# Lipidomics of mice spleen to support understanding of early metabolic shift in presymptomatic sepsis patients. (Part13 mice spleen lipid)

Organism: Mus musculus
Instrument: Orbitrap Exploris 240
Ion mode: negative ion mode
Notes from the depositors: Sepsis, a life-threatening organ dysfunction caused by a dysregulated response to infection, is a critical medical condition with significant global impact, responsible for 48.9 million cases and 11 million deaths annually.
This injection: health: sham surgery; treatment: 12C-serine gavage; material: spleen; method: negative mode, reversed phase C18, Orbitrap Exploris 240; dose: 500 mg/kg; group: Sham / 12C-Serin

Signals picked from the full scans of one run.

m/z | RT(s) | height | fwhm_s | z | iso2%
938.043 | 318 | 1.5e5 | 5 | 1 | -
654.088 | 318 | 1.5e5 | 5 | - | -
896.080 | 318 | 1.4e5 | 6 | - | -
299.866 | 318 | 1.0e5 | 70 | - | -
837.031 | 319 | 1.6e5 | 3 | - | -
653.089 | 319 | 1.5e5 | 5 | - | -
902.113 | 319 | 1.5e5 | 7 | - | -
813.125 | 319 | 1.2e5 | 5 | - | -
259.934 | 319 | 1.0e5 | 13 | - | -
928.014 | 319 | 1.9e5 | 7 | 1 | 94
799.140 | 319 | 1.1e5 | 10 | 1 | 58
839.505 | 320 | 2.5e5 | 5 | 1 | -
901.476 | 320 | 1.8e5 | 7 | 1 | -
218.817 | 320 | 1.1e5 | 20 | - | -
745.549 | 321 | 2.9e5 | 7 | 1 | -
907.536 | 321 | 1.1e5 | 5 | 1 | -
729.178 | 321 | 1.0e5 | 8 | - | -
848.544 | 321 | 2.0e5 | 8 | 1 | -
492.109 | 321 | 1.5e5 | 70 | - | -
806.497 | 322 | 8.2e5 | 7 | 1 | 19
898.559 | 323 | 4.4e5 | 7 | 1 | 19
1007.148 | 325 | 3.8e5 | 6 | 1 | 96
842.127 | 325 | 2.5e5 | 5 | 1 | 54
956.151 | 325 | 2.3e5 | 6 | 1 | 74
929.132 | 325 | 1.9e5 | 6 | 1 | -
820.073 | 325 | 1.5e5 | 7 | 1 | -
846.154 | 325 | 1.2e5 | 5 | 1 | 79
812.042 | 326 | 6.5e5 | 5 | 1 | -
803.105 | 326 | 2.7e5 | 5 | 1 | 63
931.131 | 326 | 2.1e5 | 6 | 1 | 60
785.180 | 326 | 2.1e5 | 5 | 1 | 54
1020.018 | 326 | 1.9e5 | 5 | 1 | 66
845.076 | 326 | 1.6e5 | 5 | 1 | 86
1018.019 | 326 | 1.6e5 | 5 | 1 | -
818.029 | 326 | 1.6e5 | 5 | 1 | -
874.050 | 326 | 1.5e5 | 5 | 1 | -
1028.049 | 326 | 2.9e5 | 5 | 1 | 104
748.513 | 326 | 1.3e5 | 13 | 1 | -
257.819 | 331 | 2.3e5 | 75 | - | -
871.548 | 331 | 1.2e5 | 6 | 1 | 21
